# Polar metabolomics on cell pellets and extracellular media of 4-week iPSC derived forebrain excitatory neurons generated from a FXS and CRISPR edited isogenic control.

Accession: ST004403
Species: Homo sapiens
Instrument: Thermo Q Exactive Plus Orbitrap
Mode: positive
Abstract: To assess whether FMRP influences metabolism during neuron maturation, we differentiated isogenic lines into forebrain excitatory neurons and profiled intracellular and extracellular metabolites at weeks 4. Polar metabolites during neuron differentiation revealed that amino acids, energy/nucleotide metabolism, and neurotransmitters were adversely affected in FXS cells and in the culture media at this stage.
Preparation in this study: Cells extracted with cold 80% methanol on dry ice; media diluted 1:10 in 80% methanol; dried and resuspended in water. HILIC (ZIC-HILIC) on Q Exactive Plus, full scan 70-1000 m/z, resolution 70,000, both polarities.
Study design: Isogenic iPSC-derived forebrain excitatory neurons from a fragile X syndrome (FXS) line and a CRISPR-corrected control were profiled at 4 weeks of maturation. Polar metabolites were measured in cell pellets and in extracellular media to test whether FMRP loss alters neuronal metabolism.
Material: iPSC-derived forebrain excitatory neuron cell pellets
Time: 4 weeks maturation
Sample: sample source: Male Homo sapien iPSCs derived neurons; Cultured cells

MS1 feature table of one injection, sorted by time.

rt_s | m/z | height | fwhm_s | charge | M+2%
953 | 259.190 | 8.7e4 | 103 | - | -
953 | 244.902 | 8.2e4 | 52 | - | -
953 | 197.017 | 7.9e4 | 114 | - | -
953 | 273.960 | 4.1e4 | 9 | - | -
954 | 374.903 | 1.1e5 | 81 | - | -
954 | 203.956 | 7.1e4 | 148 | - | -
954 | 219.983 | 6.4e4 | 35 | - | -
954 | 162.929 | 6.2e4 | 58 | - | -
954 | 284.889 | 5.1e4 | 40 | - | -
954 | 220.170 | 4.2e4 | 12 | - | -
956 | 137.071 | 1.1e6 | 6 | - | -
956 | 130.050 | 9.3e5 | 6 | - | -
956 | 164.930 | 7.7e5 | 48 | - | -
956 | 175.119 | 5.8e5 | 6 | - | -
956 | 147.077 | 2.6e5 | 6 | - | -
956 | 284.207 | 2.3e5 | 6 | - | -
956 | 120.102 | 1.6e5 | 6 | - | -
956 | 156.991 | 1.5e5 | 7 | - | -
956 | 220.118 | 1.4e5 | 7 | - | -
956 | 167.118 | 9.1e4 | 50 | - | -
956 | 172.170 | 8.1e4 | 98 | - | -
956 | 171.077 | 7.5e4 | 27 | - | -
956 | 186.197 | 6.8e4 | 142 | - | -
956 | 170.081 | 6.7e4 | 81 | - | -
956 | 143.118 | 6.6e4 | 33 | - | -
956 | 193.108 | 6.4e4 | 56 | - | -
956 | 107.071 | 6.3e4 | 195 | - | -
956 | 200.128 | 5.9e4 | 227 | - | -
956 | 193.123 | 5.4e4 | 51 | - | -
956 | 105.034 | 5.1e4 | 100 | - | -
956 | 182.081 | 4.7e4 | 12 | - | -
956 | 222.149 | 4.5e4 | 10 | - | -
956 | 79.042 | 4.4e4 | 10 | - | -
956 | 141.091 | 4.3e4 | 52 | - | -
956 | 240.143 | 4.2e4 | 35 | - | -
956 | 393.297 | 4.2e4 | 10 | - | -
957 | 296.926 | 1.0e5 | 52 | - | -
957 | 284.961 | 6.5e4 | 191 | - | -
957 | 211.097 | 6.2e4 | 40 | - | -
957 | 117.091 | 5.9e4 | 120 | - | -
957 | 268.212 | 5.7e4 | 40 | - | -
957 | 122.060 | 5.7e4 | 12 | - | -
957 | 178.036 | 5.1e4 | 61 | - | -
957 | 232.170 | 4.9e4 | 29 | - | -
957 | 173.092 | 4.3e4 | 23 | - | -
957 | 202.144 | 4.0e4 | 16 | - | -
959 | 87.092 | 1.2e6 | 14 | - | -
959 | 209.154 | 6.0e4 | 43 | - | -
959 | 213.149 | 5.8e4 | 19 | - | -
959 | 94.046 | 5.5e4 | 43 | - | -
959 | 272.186 | 5.3e4 | 65 | - | -
959 | 220.206 | 4.7e4 | 17 | - | -
959 | 214.253 | 4.0e4 | 9 | - | -
959 | 230.175 | 3.9e4 | 17 | - | -
959 | 195.113 | 3.9e4 | 19 | - | -
960 | 127.062 | 4.3e4 | 12 | - | -
962 | 115.076 | 4.9e4 | 87 | - | -
962 | 172.146 | 3.8e4 | 20 | - | -
963 | 200.165 | 5.4e4 | 62 | - | -
963 | 264.889 | 5.2e4 | 33 | - | -
963 | 242.879 | 5.0e4 | 22 | - | -
963 | 167.154 | 4.9e4 | 43 | - | -
963 | 215.158 | 4.7e4 | 43 | - | -
963 | 212.128 | 4.0e4 | 19 | - | -
964 | 87.092 | 1.2e6 | 6 | - | -
964 | 201.160 | 4.9e4 | 19 | - | -
964 | 205.109 | 4.6e4 | 10 | - | -
964 | 101.035 | 3.3e4 | 13 | - | -
966 | 173.129 | 5.7e4 | 88 | - | -
966 | 314.269 | 5.4e4 | 205 | - | -
967 | 131.118 | 8.9e5 | 6 | - | -
967 | 416.373 | 4.2e5 | 412 | - | -
967 | 143.040 | 2.1e5 | 123 | - | -
967 | 184.920 | 6.3e4 | 27 | - | -
967 | 197.092 | 6.0e4 | 22 | - | -
967 | 159.077 | 5.6e4 | 27 | - | -
967 | 286.958 | 5.3e4 | 48 | - | -
967 | 183.113 | 4.8e4 | 17 | - | -
967 | 188.092 | 4.7e4 | 14 | - | -
967 | 180.138 | 4.7e4 | 40 | - | -
967 | 196.170 | 4.4e4 | 10 | - | -
967 | 181.109 | 4.4e4 | 19 | - | -
967 | 221.074 | 4.0e4 | 23 | - | -
967 | 114.105 | 3.9e4 | 17 | - | -
969 | 124.076 | 9.6e4 | 250 | - | -
969 | 75.094 | 6.6e4 | 114 | - | -
969 | 308.885 | 6.0e4 | 26 | - | -
969 | 383.217 | 5.6e4 | 14 | - | -
969 | 235.181 | 5.1e4 | 32 | - | -
969 | 362.898 | 4.0e4 | 26 | - | -
970 | 202.922 | 1.7e5 | 48 | - | -
970 | 268.893 | 7.9e4 | 30 | - | -
970 | 218.949 | 6.6e4 | 49 | - | -
970 | 119.040 | 5.8e4 | 88 | - | -
970 | 127.123 | 5.4e4 | 17 | - | -
970 | 160.965 | 5.4e4 | 19 | - | -
970 | 212.165 | 5.0e4 | 49 | - | -
970 | 398.265 | 4.2e4 | 20 | - | -
972 | 144.928 | 5.1e5 | 42 | - | -
972 | 286.238 | 7.6e4 | 237 | - | -
